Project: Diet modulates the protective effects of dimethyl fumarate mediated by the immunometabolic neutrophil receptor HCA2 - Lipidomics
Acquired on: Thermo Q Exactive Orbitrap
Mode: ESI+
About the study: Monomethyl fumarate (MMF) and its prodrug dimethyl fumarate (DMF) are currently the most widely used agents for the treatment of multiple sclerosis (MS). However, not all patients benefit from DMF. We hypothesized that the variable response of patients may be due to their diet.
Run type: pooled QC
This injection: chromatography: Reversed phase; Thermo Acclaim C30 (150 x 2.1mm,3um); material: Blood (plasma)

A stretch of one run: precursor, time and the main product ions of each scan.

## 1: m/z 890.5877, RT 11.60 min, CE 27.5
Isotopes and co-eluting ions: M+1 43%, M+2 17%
picco 86.0967: 312
picco 91.9500: 607
picco 146.9823: 999
picco 298.0875: 103
picco 305.1223: 107
picco 305.3130: 120
picco 352.4060: 107
picco 376.9748: 114
picco 420.8421: 123
picco 426.9888: 121
picco 547.8568: 119
picco 603.5334: 280
picco 625.5215: 921
picco 649.5165: 138
picco 682.3203: 142
picco 749.5121: 266
picco 773.2004: 146
picco 808.5809: 257

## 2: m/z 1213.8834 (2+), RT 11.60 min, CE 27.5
picco 197.1135: 121
picco 443.2488: 203
picco 625.5209: 863
picco 626.5189: 235
picco 649.5179: 386
picco 749.5193: 600
picco 750.5149: 272
picco 808.5826: 999
picco 832.5864: 229
picco 870.7162: 208
picco 1257.6254: 222
picco 1943.6643: 220

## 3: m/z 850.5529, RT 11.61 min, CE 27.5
picco 86.0969: 142
picco 91.9505: 79
picco 146.9824: 242
picco 162.9557: 40
picco 184.0741: 999
picco 185.0777: 198
picco 186.0785: 42
picco 307.6929: 29
picco 599.5038: 166
picco 617.4576: 34
picco 723.4929: 72
picco 782.5636: 67

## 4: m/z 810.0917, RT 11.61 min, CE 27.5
picco 57.0704: 12
picco 81.0702: 13
picco 86.0967: 130
picco 91.9514: 21
picco 95.0861: 10
picco 104.1075: 12
picco 125.0001: 12
picco 146.9823: 325
picco 147.9853: 15
picco 184.0741: 999
picco 604.5397: 51
picco 625.5165: 16
picco 626.5222: 124
picco 627.5218: 20
picco 750.5165: 29

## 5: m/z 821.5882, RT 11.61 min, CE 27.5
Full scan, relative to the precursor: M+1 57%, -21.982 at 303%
picco 86.0969: 130
picco 91.9488: 195
picco 91.9551: 126
picco 146.9822: 195
picco 184.0741: 999
picco 185.0774: 140
picco 443.0033: 71
picco 549.6265: 73
picco 638.5221: 146
picco 710.1762: 71
picco 726.4952: 89
picco 732.6074: 85

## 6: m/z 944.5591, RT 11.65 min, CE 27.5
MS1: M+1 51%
picco 78.0049: 64
picco 86.0967: 328
picco 91.9521: 259
picco 108.9206: 75
picco 146.9822: 912
picco 460.8595: 73
picco 469.8693: 75
picco 526.6257: 66
picco 563.9470: 76
picco 603.5342: 312
picco 625.5198: 999
picco 749.5126: 531
picco 770.9038: 76
picco 808.5847: 411
picco 844.8087: 79
picco 925.3689: 83

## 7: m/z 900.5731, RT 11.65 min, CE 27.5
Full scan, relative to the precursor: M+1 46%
picco 86.0968: 368
picco 91.9502: 441
picco 105.0455: 100
picco 137.0715: 81
picco 146.9823: 507
picco 312.7498: 89
picco 341.3064: 98
picco 440.3433: 101
picco 464.1087: 91
picco 627.5434: 120
picco 631.1196: 91
picco 649.5202: 999
picco 773.5071: 282
picco 893.7248: 117

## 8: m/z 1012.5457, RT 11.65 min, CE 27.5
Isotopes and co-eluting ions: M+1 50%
picco 86.0968: 291
picco 91.9535: 492
picco 113.9825: 147
picco 122.8959: 168
picco 146.9824: 777
picco 201.0000: 156
picco 289.6978: 186
picco 329.2406: 164
picco 465.8107: 163
picco 603.5312: 179
picco 625.5203: 999
picco 749.5075: 619
picco 808.5819: 652

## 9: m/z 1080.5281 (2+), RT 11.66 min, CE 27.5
picco 195.3490: 82
picco 253.3235: 93
picco 256.9817: 101
picco 275.9663: 96
picco 316.9041: 106
picco 462.6417: 117
picco 603.5448: 122
picco 625.5184: 675
picco 749.5121: 557
picco 754.1465: 138
picco 808.5843: 999
picco 1101.5348: 149
picco 1529.9211: 133
picco 1683.2799: 136

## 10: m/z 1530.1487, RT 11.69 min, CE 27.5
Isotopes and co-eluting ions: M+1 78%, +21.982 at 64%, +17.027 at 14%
picco 121.5118: 20
picco 124.6780: 24
picco 125.0003: 42
picco 131.9796: 22
picco 140.5303: 22
picco 146.9821: 32
picco 184.0739: 999
picco 185.9792: 20
picco 185.9977: 25
picco 221.2209: 25
picco 225.9667: 21
picco 231.9938: 21
picco 237.7314: 25
picco 352.5986: 24
picco 379.6231: 25
picco 786.6058: 33
picco 1429.3263: 32

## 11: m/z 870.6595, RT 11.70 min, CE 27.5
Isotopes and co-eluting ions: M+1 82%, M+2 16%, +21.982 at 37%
picco 70.0738: 26
picco 86.0968: 105
picco 91.9520: 128
picco 146.9823: 97
picco 184.0740: 999
picco 227.1641: 32
picco 236.8897: 30
picco 310.0125: 39
picco 623.5155: 36
picco 687.5320: 145
picco 700.9831: 33

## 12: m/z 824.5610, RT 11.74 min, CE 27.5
picco 86.0967: 40
picco 91.9488: 12
picco 104.1073: 10
picco 125.0003: 14
picco 162.9563: 15
picco 184.0741: 999
picco 185.0775: 49
picco 186.0785: 17

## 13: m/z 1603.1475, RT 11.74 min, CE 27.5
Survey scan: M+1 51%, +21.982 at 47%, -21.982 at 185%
picco 114.5131: 87
picco 123.7545: 79
picco 129.4423: 79
picco 133.4139: 91
picco 146.9821: 363
picco 148.8401: 91
picco 184.0737: 393
picco 188.5151: 131
picco 212.2072: 103
picco 304.6722: 133
picco 356.6907: 140
picco 405.4234: 163
picco 533.0575: 175
picco 675.5357: 999
picco 676.5437: 631
picco 739.1467: 155
picco 799.5308: 453
picco 800.5218: 252
picco 858.6078: 291
picco 1200.3776: 185
picco 1281.7473: 204

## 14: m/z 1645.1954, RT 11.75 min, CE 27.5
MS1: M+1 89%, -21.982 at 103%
picco 146.9822: 679
picco 184.0737: 111
picco 198.0899: 153
picco 603.5402: 183
picco 604.5421: 84
picco 625.5196: 608
picco 626.5226: 388
picco 649.5206: 77
picco 651.5377: 257
picco 653.5524: 126
picco 675.5334: 999
picco 676.5382: 629
picco 749.5108: 380
picco 750.5213: 210
picco 775.5226: 79
picco 799.5265: 468
picco 800.5328: 258
picco 808.5902: 249
picco 809.5986: 165
picco 858.6020: 240
picco 859.6058: 188
picco 1484.6212: 92

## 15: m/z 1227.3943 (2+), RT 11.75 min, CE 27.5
picco 198.0893: 165
picco 311.1086: 177
picco 360.2072: 163
picco 409.8264: 170
picco 441.9606: 161
picco 625.5197: 661
picco 626.5251: 245
picco 651.5342: 999
picco 652.5411: 269
picco 675.5392: 570
picco 676.5428: 412
picco 749.5189: 405
picco 775.5247: 394
picco 799.5283: 385
picco 808.5850: 756
picco 809.5876: 219
picco 834.6063: 531
picco 858.6000: 304
picco 1081.6877: 205
picco 1264.6846: 201
picco 1571.5653: 207
picco 1599.6624: 220

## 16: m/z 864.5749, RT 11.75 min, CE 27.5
picco 86.0967: 83
picco 91.9523: 70
picco 146.9822: 101
picco 184.0739: 999
picco 185.0775: 187
picco 186.0787: 60
picco 216.1975: 14
picco 312.9116: 15
picco 591.5320: 40
picco 613.5168: 76
picco 689.9922: 16
picco 737.5024: 44
picco 796.5849: 29

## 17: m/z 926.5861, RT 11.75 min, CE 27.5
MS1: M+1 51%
picco 71.0735: 12
picco 75.0592: 51
picco 86.0967: 245
picco 91.9490: 31
picco 97.1016: 10
picco 112.9747: 11
picco 146.9822: 393
picco 165.1812: 10
picco 182.7771: 12
picco 469.2676: 21
picco 515.2540: 25
picco 653.5546: 122
picco 654.7728: 12
picco 675.5348: 999
picco 675.6345: 14
picco 799.5280: 326
picco 858.4732: 13
picco 858.6021: 150

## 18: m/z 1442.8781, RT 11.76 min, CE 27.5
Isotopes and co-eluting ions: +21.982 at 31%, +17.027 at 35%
picco 126.0555: 287
picco 204.0879: 999
picco 332.0622: 247
picco 433.9781: 285

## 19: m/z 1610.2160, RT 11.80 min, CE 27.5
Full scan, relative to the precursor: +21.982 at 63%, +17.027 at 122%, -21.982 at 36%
picco 125.0004: 29
picco 145.8391: 18
picco 146.9816: 104
picco 158.3554: 22
picco 184.0739: 999
picco 186.0571: 25
picco 198.0892: 34
picco 328.9986: 33
picco 379.2122: 31
picco 629.5527: 39
picco 651.5387: 108
picco 682.6489: 39
picco 775.5305: 69
picco 836.6210: 66
picco 900.1012: 41
picco 959.1606: 38

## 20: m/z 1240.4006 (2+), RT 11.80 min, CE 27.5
picco 198.0898: 59
picco 625.5226: 154
picco 626.5266: 96
picco 629.5538: 191
picco 651.5344: 999
picco 652.5396: 260
picco 653.5486: 75
picco 675.5351: 370
picco 676.5393: 242
picco 685.4319: 60
picco 749.5116: 209
picco 775.5278: 523
picco 776.5349: 123
picco 799.5309: 171
picco 800.5347: 153
picco 808.5897: 147
picco 809.5977: 90
picco 810.6040: 56
picco 834.6027: 685
picco 835.6044: 167
picco 858.6031: 156
picco 859.6082: 134

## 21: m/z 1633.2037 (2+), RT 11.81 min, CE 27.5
picco 625.5277: 359
picco 651.5327: 999
picco 652.5390: 265
picco 653.5527: 251
picco 675.5375: 983
picco 676.5348: 534
picco 737.5107: 413
picco 738.5156: 257
picco 775.5325: 761
picco 776.5275: 296
picco 796.5839: 357
picco 797.5862: 292
picco 799.5366: 699
picco 808.5852: 540
picco 834.6057: 840
picco 835.6179: 372
picco 858.6080: 516
picco 859.6010: 600
picco 1244.0963: 354
picco 1812.5736: 277
picco 2640.1543: 347

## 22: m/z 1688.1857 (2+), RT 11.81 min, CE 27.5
picco 373.0212: 225
picco 525.2982: 235
picco 625.5229: 333
picco 651.5372: 883
picco 652.5442: 321
picco 675.5338: 553
picco 676.5425: 384
picco 719.3307: 254
picco 749.5098: 367
picco 765.6413: 255
picco 775.5267: 612
picco 808.5853: 628
picco 834.5931: 999
picco 858.6037: 519
picco 2994.0574: 380
picco 3345.2200: 337

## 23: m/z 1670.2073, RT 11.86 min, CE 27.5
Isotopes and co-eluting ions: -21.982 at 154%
picco 146.9823: 388
picco 161.3999: 16
picco 184.0747: 19
picco 198.0890: 59
picco 253.5727: 17
picco 329.1817: 20
picco 469.2717: 34
picco 629.5535: 144
picco 651.5346: 726
picco 652.5389: 40
picco 653.5520: 97
picco 675.5344: 999
picco 676.5381: 42
picco 775.5254: 288
picco 799.5258: 318
picco 834.6022: 234
picco 858.6052: 206

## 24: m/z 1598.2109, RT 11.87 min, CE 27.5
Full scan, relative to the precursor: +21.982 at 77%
picco 123.7234: 10
picco 125.0000: 24
picco 146.9816: 16
picco 151.7198: 10
picco 184.0740: 999
picco 185.0766: 48
picco 222.7880: 10
picco 301.1080: 12
picco 317.6383: 12
picco 339.6035: 13
picco 349.9965: 14
picco 614.2872: 16
picco 786.6050: 18
picco 845.3289: 19
picco 1549.2960: 20

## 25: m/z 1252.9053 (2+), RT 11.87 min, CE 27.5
picco 180.7947: 23
picco 201.7616: 20
picco 491.2569: 45
picco 535.0095: 33
picco 613.4784: 30
picco 629.5515: 161
picco 630.5568: 42
picco 651.5346: 999
picco 652.5376: 291
picco 653.5535: 77
picco 675.5342: 667
picco 676.5356: 240
picco 775.5280: 470
picco 776.5272: 158
picco 799.5257: 340
picco 800.5292: 120
picco 831.5207: 39
picco 834.6021: 601
picco 835.6096: 247
picco 858.6009: 264
picco 859.6035: 100
picco 1109.3035: 29

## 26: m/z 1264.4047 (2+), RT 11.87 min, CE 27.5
picco 385.4044: 39
picco 439.4195: 45
picco 570.8939: 42
picco 629.5580: 81
picco 651.5337: 308
picco 652.5406: 168
picco 653.5551: 161
picco 675.5355: 999
picco 676.5383: 273
picco 775.5262: 283
picco 776.5399: 93
picco 799.5336: 432
picco 800.5259: 141
picco 834.5998: 263
picco 835.6110: 103
picco 858.5977: 318
picco 859.6038: 111
picco 1066.6451: 57

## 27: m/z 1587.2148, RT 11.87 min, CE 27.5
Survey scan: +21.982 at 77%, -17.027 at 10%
picco 125.0000: 37
picco 131.6851: 19
picco 146.9819: 52
picco 167.5823: 23
picco 184.0739: 999
picco 185.0768: 74
picco 213.8124: 26
picco 221.1653: 26
picco 228.3925: 25
picco 248.1789: 25
picco 273.0421: 25
picco 495.8333: 31
picco 496.4718: 34
picco 507.2468: 45
picco 555.0573: 33
picco 947.2587: 41

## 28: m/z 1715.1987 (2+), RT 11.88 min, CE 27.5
picco 272.7657: 70
picco 303.8887: 66
picco 382.0732: 70
picco 435.5254: 74
picco 507.2785: 81
picco 507.3432: 82
picco 619.8362: 84
picco 630.5594: 104
picco 651.5333: 880
picco 652.5372: 455
picco 675.5331: 121
picco 676.5422: 115
picco 775.5313: 635
picco 776.5337: 311
picco 834.6019: 999
picco 835.6046: 653
picco 858.6099: 88
picco 907.7458: 104
picco 1147.7051: 88
picco 1646.1564: 111
picco 1675.7029: 95
picco 1858.8186: 114

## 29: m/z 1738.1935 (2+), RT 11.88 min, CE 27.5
picco 651.5370: 666
picco 675.5331: 999
picco 676.5433: 147
picco 775.5305: 633
picco 799.5256: 654
picco 800.5278: 156
picco 834.6001: 947
picco 858.6014: 836
picco 867.5693: 156
picco 1977.0126: 218

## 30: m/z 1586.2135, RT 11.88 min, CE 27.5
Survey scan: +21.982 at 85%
picco 125.0004: 34
picco 146.9816: 25
picco 168.7144: 23
picco 184.0740: 999
picco 198.0889: 38
picco 278.4850: 29
picco 335.0095: 30
picco 356.2458: 29
picco 371.7404: 33
picco 375.1012: 30
picco 664.5166: 32
picco 787.8834: 40
picco 812.6363: 44
picco 846.5037: 46

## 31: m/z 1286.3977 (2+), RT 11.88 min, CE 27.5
picco 250.0412: 88
picco 309.2786: 82
picco 376.6219: 84
picco 510.3337: 93
picco 629.5577: 187
picco 651.5340: 999
picco 652.5402: 374
picco 675.5334: 562
picco 676.5410: 304
picco 678.7142: 102
picco 775.5287: 573
picco 776.5298: 253
picco 799.5235: 464
picco 800.5324: 126
picco 834.5996: 742
picco 835.6077: 370
picco 858.6016: 405
picco 859.6032: 206

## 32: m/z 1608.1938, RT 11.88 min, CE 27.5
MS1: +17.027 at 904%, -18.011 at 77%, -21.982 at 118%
picco 114.6322: 61
picco 130.2284: 73
picco 146.9818: 502
picco 153.9800: 83
picco 184.0739: 999
picco 198.0887: 103
picco 239.1815: 135
picco 332.2825: 115
picco 339.5082: 132
picco 466.9111: 131
picco 591.5389: 161
picco 613.5211: 443
picco 629.5559: 164
picco 651.5294: 749
picco 737.5139: 327
picco 775.5292: 269
picco 796.5900: 251
picco 834.6050: 286

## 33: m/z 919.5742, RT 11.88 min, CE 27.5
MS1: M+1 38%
picco 86.0967: 513
picco 91.9509: 688
picco 139.0629: 144
picco 146.9821: 997
picco 510.3765: 151
picco 629.5477: 225
picco 651.5348: 999
picco 775.5216: 421
picco 834.5989: 197

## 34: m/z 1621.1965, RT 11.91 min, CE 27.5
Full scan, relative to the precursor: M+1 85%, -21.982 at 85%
picco 146.9825: 999
picco 184.0732: 247
picco 184.1078: 93
picco 207.5691: 96
picco 268.5961: 126
picco 439.9264: 108
picco 458.9239: 123
picco 475.3521: 150
picco 604.5455: 197
picco 625.5196: 495
picco 626.5271: 440
picco 651.5325: 834
picco 652.5379: 461
picco 749.5129: 191
picco 750.5159: 226
picco 775.5275: 479
picco 776.5290: 194
picco 793.2848: 148
picco 809.5909: 179
picco 834.6034: 362
picco 1019.9767: 152
picco 1572.8840: 168

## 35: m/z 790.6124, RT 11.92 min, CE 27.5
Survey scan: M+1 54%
picco 86.0966: 37
picco 91.9498: 23
picco 125.0008: 11
picco 184.0741: 999
picco 185.0774: 28
picco 186.0786: 26

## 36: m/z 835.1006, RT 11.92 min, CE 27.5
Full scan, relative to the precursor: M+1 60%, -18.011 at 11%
picco 71.0732: 30
picco 71.0859: 23
picco 81.0702: 31
picco 86.0967: 332
picco 91.9512: 104
picco 93.0702: 19
picco 95.0860: 37
picco 97.1017: 17
picco 109.1014: 18
picco 146.9822: 999
picco 164.9926: 14
picco 184.0736: 67
picco 378.3041: 14
picco 469.2724: 17
picco 491.2569: 29
picco 507.0023: 15
picco 629.5507: 140
picco 630.5557: 28
picco 651.5341: 523
picco 652.5334: 93
picco 775.5274: 92
picco 776.5316: 14

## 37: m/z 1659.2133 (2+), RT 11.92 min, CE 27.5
picco 288.1359: 148
picco 651.5302: 999
picco 652.5399: 480
picco 675.5344: 715
picco 676.5443: 340
picco 775.5259: 786
picco 776.5291: 286
picco 799.5322: 323
picco 814.1387: 196
picco 834.5984: 973
picco 835.6052: 293
picco 858.6060: 534
picco 859.5905: 194
picco 3200.9795: 238

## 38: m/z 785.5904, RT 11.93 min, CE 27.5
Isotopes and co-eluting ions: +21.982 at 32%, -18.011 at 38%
picco 54.9948: 13
picco 82.8820: 13
picco 86.0967: 33
picco 91.9512: 71
picco 166.8137: 14
picco 175.8494: 15
picco 184.0740: 999
picco 185.0777: 94
picco 401.7465: 17
picco 476.8251: 20
picco 570.5342: 17

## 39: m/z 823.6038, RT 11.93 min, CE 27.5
picco 86.0967: 75
picco 91.9515: 44
picco 104.1080: 13
picco 118.9754: 11
picco 125.0001: 10
picco 146.9823: 97
picco 181.8005: 12
picco 184.0740: 999
picco 185.0776: 143
picco 186.0788: 24
picco 401.1048: 11
picco 416.9997: 12
picco 580.2246: 13
picco 618.5511: 22
picco 639.5341: 14
picco 640.5368: 46

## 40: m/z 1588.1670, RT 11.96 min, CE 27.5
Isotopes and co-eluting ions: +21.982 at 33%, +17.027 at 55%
picco 142.7310: 46
picco 161.4356: 43
picco 184.0739: 999
picco 185.0764: 105
picco 191.4305: 46
picco 298.9005: 57
picco 304.3915: 62
picco 310.8057: 62
picco 353.1099: 63
picco 528.8848: 88
picco 707.2032: 72

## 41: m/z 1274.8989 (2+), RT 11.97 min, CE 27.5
picco 178.2376: 114
picco 198.3353: 147
picco 235.8695: 132
picco 388.6330: 148
picco 420.4117: 181
picco 651.5354: 837
picco 652.5386: 267
picco 772.4432: 185
picco 775.5272: 530
picco 834.6038: 999
picco 835.6068: 336
picco 1208.8466: 217
picco 1260.7668: 189
picco 1464.9196: 205
picco 1889.4652: 228
picco 2204.1692: 241
picco 2232.9802: 280

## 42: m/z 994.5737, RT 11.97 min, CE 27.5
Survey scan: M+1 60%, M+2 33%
picco 86.0967: 189
picco 91.9526: 598
picco 146.9820: 286
picco 302.7609: 145
picco 306.9606: 144
picco 539.3433: 183
picco 587.2813: 168
picco 657.2784: 147
picco 675.5381: 999
picco 799.5239: 197
picco 858.5950: 217

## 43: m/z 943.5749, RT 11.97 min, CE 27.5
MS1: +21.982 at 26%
picco 86.0970: 178
picco 91.9469: 286
picco 91.9533: 999
picco 125.0986: 126
picco 507.0862: 225
picco 574.5322: 150
picco 675.5309: 576
picco 799.5220: 377
picco 889.3532: 157

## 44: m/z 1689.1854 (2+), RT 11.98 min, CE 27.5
picco 279.2928: 301
picco 299.6861: 285
picco 306.9453: 268
picco 309.9520: 328
picco 651.5355: 609
picco 775.5309: 532
picco 776.5349: 528
picco 834.6069: 999
picco 1434.3975: 478
picco 1721.9149: 440
picco 2785.4988: 475

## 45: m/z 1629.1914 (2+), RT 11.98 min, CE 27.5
picco 361.9448: 360
picco 363.2748: 378
picco 414.8081: 458
picco 514.1167: 449
picco 529.4830: 414
picco 651.5364: 999
picco 652.5359: 491
picco 655.7986: 496
picco 663.2292: 463
picco 757.1735: 468
picco 757.5190: 498
picco 779.4473: 580
picco 834.6080: 823
picco 2389.6755: 672
picco 2488.5566: 627
picco 2692.6179: 514

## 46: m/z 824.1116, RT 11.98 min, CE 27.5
picco 60.0812: 10
picco 86.0968: 59
picco 91.9508: 49
picco 125.0004: 10
picco 146.9823: 66
picco 184.0739: 999
picco 185.0773: 43
picco 640.5358: 16
picco 773.2678: 10

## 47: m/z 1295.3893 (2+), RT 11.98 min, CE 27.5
picco 203.9402: 230
picco 204.3968: 229
picco 346.8062: 290
picco 449.3151: 323
picco 651.5369: 999
picco 808.5840: 501
picco 834.6086: 593
picco 1051.4418: 404
picco 1075.2026: 506

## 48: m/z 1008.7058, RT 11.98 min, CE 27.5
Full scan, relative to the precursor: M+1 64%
picco 86.0970: 290
picco 91.9530: 999
picco 95.9535: 200
picco 130.0553: 174
picco 146.9826: 447
picco 160.8033: 186
picco 499.2724: 266
picco 649.5189: 539
picco 675.5305: 366

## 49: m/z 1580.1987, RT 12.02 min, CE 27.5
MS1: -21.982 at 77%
picco 119.1023: 125
picco 128.6369: 156
picco 146.9816: 769
picco 184.0734: 390
picco 214.8075: 193
picco 239.5122: 183
picco 243.7964: 207
picco 267.5000: 195
picco 305.1481: 198
picco 585.5201: 222
picco 651.5344: 804
picco 709.5184: 999
picco 768.6025: 315
picco 775.5263: 287
picco 834.6124: 505
picco 1420.3865: 289

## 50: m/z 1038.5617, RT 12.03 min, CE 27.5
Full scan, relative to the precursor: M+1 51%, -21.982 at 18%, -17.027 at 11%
picco 86.0966: 284
picco 91.9491: 472
picco 91.9553: 176
picco 146.9826: 576
picco 177.8999: 128
picco 358.2247: 155
picco 437.7534: 131
picco 508.3534: 129
picco 519.8476: 170
picco 629.5483: 266
picco 651.5359: 999
picco 775.5244: 556
picco 834.6113: 601

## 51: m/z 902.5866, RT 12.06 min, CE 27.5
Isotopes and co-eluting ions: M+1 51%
picco 71.0733: 14
picco 71.0861: 10
picco 81.0702: 11
picco 86.0967: 302
picco 91.9490: 20
picco 91.9549: 18
picco 109.1020: 19
picco 146.9822: 762
picco 188.0086: 14
picco 239.7877: 10
picco 333.2834: 10
picco 341.3064: 32
picco 469.2679: 14
picco 491.2549: 24
picco 629.5519: 166
picco 651.5345: 999
picco 724.0897: 11
picco 775.5274: 372
picco 834.4601: 16
picco 834.6010: 249

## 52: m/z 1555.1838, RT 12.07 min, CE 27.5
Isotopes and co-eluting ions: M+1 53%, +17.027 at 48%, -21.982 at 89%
picco 113.8548: 262
picco 117.4003: 326
picco 146.9824: 999
picco 219.2670: 440
picco 291.8415: 490
picco 555.5994: 579
picco 651.5349: 677

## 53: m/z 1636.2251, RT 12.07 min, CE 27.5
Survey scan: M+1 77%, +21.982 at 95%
picco 114.9087: 85
picco 137.1641: 92
picco 137.4223: 99
picco 146.9819: 154
picco 157.5333: 97
picco 184.0739: 999
picco 191.9688: 101
picco 259.7093: 135
picco 278.4360: 130
picco 283.0225: 132
picco 368.8282: 143
picco 458.8867: 149
picco 652.5324: 187

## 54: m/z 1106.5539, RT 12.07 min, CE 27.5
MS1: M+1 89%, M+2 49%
picco 91.9490: 397
picco 91.9550: 294
picco 146.9825: 552
picco 185.1045: 166
picco 240.9627: 185
picco 592.3228: 216
picco 651.5316: 999
picco 775.5206: 496
picco 784.5602: 210
picco 834.5952: 542

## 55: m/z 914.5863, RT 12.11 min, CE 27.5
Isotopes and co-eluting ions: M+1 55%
picco 77.0197: 46
picco 86.0966: 333
picco 91.9480: 98
picco 91.9538: 140
picco 110.8579: 49
picco 127.9607: 55
picco 146.9823: 418
picco 157.1115: 53
picco 184.0745: 92
picco 218.1548: 46
picco 269.9277: 53
picco 355.3214: 79
picco 517.6942: 48
picco 641.5480: 68
picco 663.5334: 999
picco 787.5273: 315
picco 846.5986: 73

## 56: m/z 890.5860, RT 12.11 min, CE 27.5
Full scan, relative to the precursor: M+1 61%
picco 68.9504: 151
picco 86.0968: 385
picco 91.9475: 374
picco 91.9536: 618
picco 146.9396: 173
picco 146.9823: 999
picco 190.0710: 176
picco 324.3572: 220
picco 625.5080: 324
picco 639.5339: 971
picco 742.6890: 223
picco 763.5181: 343
picco 823.7007: 221

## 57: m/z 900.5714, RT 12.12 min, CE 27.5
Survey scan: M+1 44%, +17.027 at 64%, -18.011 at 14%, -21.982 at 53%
picco 86.0964: 263
picco 91.9508: 800
picco 104.9317: 173
picco 146.9820: 643
picco 160.1858: 169
picco 313.7190: 190
picco 649.5182: 999
picco 773.5064: 283

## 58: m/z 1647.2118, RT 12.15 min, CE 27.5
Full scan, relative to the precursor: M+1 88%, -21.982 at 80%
picco 122.7612: 144
picco 146.9821: 690
picco 149.4744: 175
picco 651.5418: 999
picco 652.5380: 519
picco 775.5283: 421
picco 1131.8325: 304

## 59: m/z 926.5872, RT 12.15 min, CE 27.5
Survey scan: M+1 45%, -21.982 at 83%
picco 86.0967: 266
picco 91.9483: 178
picco 91.9545: 208
picco 146.9822: 530
picco 280.0160: 86
picco 426.2458: 74
picco 473.9723: 71
picco 653.5503: 144
picco 675.5350: 999
picco 799.5264: 337
picco 829.3096: 90
picco 858.6013: 169

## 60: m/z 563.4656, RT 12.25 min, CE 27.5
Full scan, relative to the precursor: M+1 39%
picco 80.9939: 79
picco 91.9511: 391
picco 150.9243: 96
picco 239.9418: 88
picco 304.2013: 101
picco 353.3166: 86
picco 449.9842: 90
picco 563.4669: 999

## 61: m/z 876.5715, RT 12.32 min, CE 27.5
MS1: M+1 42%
picco 86.0966: 432
picco 91.9513: 303
picco 146.9824: 999
picco 184.0747: 131
picco 306.3225: 94
picco 603.5352: 276
picco 625.5184: 709
picco 749.5109: 381
picco 786.1282: 78
picco 808.5763: 309

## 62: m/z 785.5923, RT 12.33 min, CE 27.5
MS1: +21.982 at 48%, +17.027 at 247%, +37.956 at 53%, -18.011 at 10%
picco 86.0965: 43
picco 91.9516: 101
picco 146.9827: 44
picco 184.0741: 999
picco 185.0773: 106
picco 518.8091: 32

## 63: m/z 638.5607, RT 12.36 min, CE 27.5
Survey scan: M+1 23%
picco 57.0340: 312
picco 57.0703: 998
picco 71.0858: 852
picco 85.1015: 550
picco 91.9527: 999
picco 179.0753: 312
picco 282.1180: 353
picco 395.0944: 318
picco 559.9181: 339
